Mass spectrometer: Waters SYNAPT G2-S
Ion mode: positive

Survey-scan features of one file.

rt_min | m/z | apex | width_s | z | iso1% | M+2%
5.37 | 353.2205 | 5.8e2 | 118 | - | - | -
5.37 | 717.5087 | 5.5e2 | 40 | - | - | -
5.37 | 430.2417 | 5.4e2 | 25 | - | - | -
5.37 | 374.3375 | 5.3e2 | 52 | - | - | -
5.37 | 591.3838 | 5.0e2 | 204 | - | - | -
5.37 | 473.3204 | 4.2e2 | 37 | - | - | -
5.37 | 832.6966 | 3.2e2 | 24 | - | - | -
5.43 | 577.3690 | 7.8e2 | 99 | - | - | -
5.43 | 668.6159 | 7.5e2 | 158 | - | - | -
5.43 | 747.5452 | 5.5e2 | 126 | - | - | -
5.43 | 827.6567 | 5.5e2 | 44 | - | - | -
5.43 | 184.0907 | 5.0e2 | 62 | - | - | -
5.43 | 734.5325 | 5.0e2 | 131 | - | - | -
5.43 | 551.5054 | 4.9e2 | 89 | - | - | -
5.43 | 833.6843 | 4.3e2 | 77 | - | - | -
5.43 | 703.4981 | 4.2e2 | 29 | - | - | -
5.43 | 577.5076 | 4.1e2 | 20 | - | - | -
5.43 | 748.5367 | 4.0e2 | 40 | - | - | -
5.43 | 796.7331 | 4.0e2 | 45 | - | - | -
5.43 | 838.6057 | 3.7e2 | 45 | - | - | -
5.51 | 845.7075 | 8.6e2 | 52 | - | - | -
5.51 | 277.1911 | 5.5e2 | 114 | - | - | -
5.51 | 223.2165 | 4.3e2 | 69 | - | - | -
5.51 | 432.2798 | 3.9e2 | 57 | - | - | -
5.57 | 787.5944 | 1.1e3 | 66 | - | - | -
5.57 | 688.2014 | 9.0e2 | 77 | - | - | -
5.57 | 804.6476 | 8.7e2 | 131 | - | - | -
5.57 | 745.5433 | 7.5e2 | 155 | - | - | -
5.57 | 847.6901 | 6.1e2 | 40 | - | - | -
5.57 | 153.1386 | 6.0e2 | 114 | - | - | -
5.57 | 564.3535 | 5.8e2 | 118 | - | - | -
5.57 | 839.6522 | 5.4e2 | 17 | - | - | -
5.57 | 241.2714 | 5.4e2 | 135 | - | - | -
5.57 | 693.4428 | 4.8e2 | 106 | - | - | -
5.57 | 166.1335 | 4.5e2 | 49 | - | - | -
5.57 | 298.3462 | 4.0e2 | 29 | - | - | -
5.57 | 441.3182 | 4.0e2 | 42 | - | - | -
5.57 | 403.3639 | 3.1e2 | 37 | - | - | -
5.65 | 723.5061 | 8.5e2 | 98 | - | - | -
5.65 | 732.5435 | 5.9e2 | 69 | - | - | -
5.65 | 297.2168 | 4.8e2 | 74 | - | - | -
5.65 | 842.6515 | 4.0e2 | 40 | - | - | -
5.65 | 166.1592 | 3.1e2 | 45 | - | - | -
5.71 | 827.6441 | 1.2e3 | 118 | - | - | -
5.71 | 813.5960 | 7.9e2 | 168 | 1 | 70 | -
5.71 | 668.6065 | 6.0e2 | 40 | - | - | -
5.71 | 847.7009 | 4.9e2 | 82 | - | - | -
5.71 | 158.1535 | 3.6e2 | 69 | - | - | -
5.71 | 281.1006 | 3.3e2 | 24 | - | - | -
5.79 | 830.6564 | 7.5e2 | 57 | - | - | -
5.79 | 731.5287 | 6.7e2 | 81 | - | - | -
5.79 | 170.1295 | 5.9e2 | 123 | - | - | -
5.79 | 177.0611 | 5.8e2 | 138 | - | - | -
5.79 | 308.2155 | 4.9e2 | 36 | - | - | -
5.79 | 195.1570 | 4.9e2 | 82 | - | - | -
5.79 | 685.4311 | 4.4e2 | 40 | - | - | -
5.79 | 800.6161 | 4.3e2 | 33 | - | - | -
5.79 | 459.2790 | 4.1e2 | 52 | - | - | -
5.79 | 367.1573 | 4.0e2 | 40 | - | - | -
5.79 | 461.1932 | 3.3e2 | 52 | - | - | -
5.85 | 331.2040 | 9.9e2 | 70 | - | - | -
5.85 | 325.1888 | 8.9e2 | 40 | - | - | -
5.85 | 111.0920 | 8.6e2 | 98 | - | - | -
5.85 | 842.6762 | 8.3e2 | 57 | - | - | -
5.85 | 312.3616 | 7.2e2 | 74 | - | - | -
5.85 | 259.2819 | 6.8e2 | 65 | - | - | -
5.85 | 761.3970 | 5.5e2 | 70 | - | - | -
5.85 | 679.4449 | 5.0e2 | 29 | - | - | -
5.85 | 771.5681 | 4.0e2 | 40 | - | - | -
5.85 | 363.3104 | 3.8e2 | 40 | - | - | -
5.85 | 459.2683 | 3.7e2 | 36 | - | - | -
5.90 | 395.1667 | 8.8e2 | 143 | - | - | -
5.90 | 371.2289 | 5.7e2 | 25 | - | - | -
5.90 | 816.6377 | 5.4e2 | 25 | - | - | -
5.90 | 748.5561 | 5.3e2 | 54 | - | - | -
5.90 | 814.6343 | 5.1e2 | 54 | - | - | -
5.90 | 705.4983 | 4.9e2 | 94 | - | - | -
5.90 | 824.5449 | 4.5e2 | 64 | - | - | -
5.90 | 430.0878 | 4.3e2 | 32 | - | - | -
5.90 | 717.5184 | 4.3e2 | 32 | - | - | -
5.90 | 805.4238 | 3.4e2 | 37 | - | - | -
5.98 | 816.6521 | 1.2e3 | 102 | - | - | -
5.98 | 801.6282 | 9.8e2 | 70 | 1 | 46 | -
5.98 | 250.1917 | 8.1e2 | 37 | - | - | -
5.98 | 184.0908 | 5.6e2 | 101 | - | - | -
5.98 | 499.1527 | 5.2e2 | 74 | - | - | -
5.98 | 210.1848 | 4.9e2 | 81 | - | - | -
5.98 | 547.3590 | 4.3e2 | 77 | - | - | -
5.98 | 487.5104 | 4.3e2 | 50 | - | - | -
5.98 | 776.6218 | 4.1e2 | 54 | - | - | -
5.98 | 552.5055 | 3.0e2 | 40 | - | - | -
6.04 | 270.2171 | 1.2e3 | 29 | - | - | -
6.04 | 780.1394 | 8.8e2 | 33 | 1 | 64 | -
6.04 | 322.2117 | 7.7e2 | 49 | - | - | -
6.04 | 621.3906 | 6.9e2 | 114 | - | - | -
6.04 | 789.6175 | 5.9e2 | 32 | - | - | -
6.04 | 214.1545 | 5.6e2 | 74 | - | - | -
6.04 | 371.3239 | 5.1e2 | 106 | - | - | -
6.04 | 415.2507 | 4.8e2 | 135 | - | - | -
6.04 | 318.2777 | 4.6e2 | 86 | - | - | -
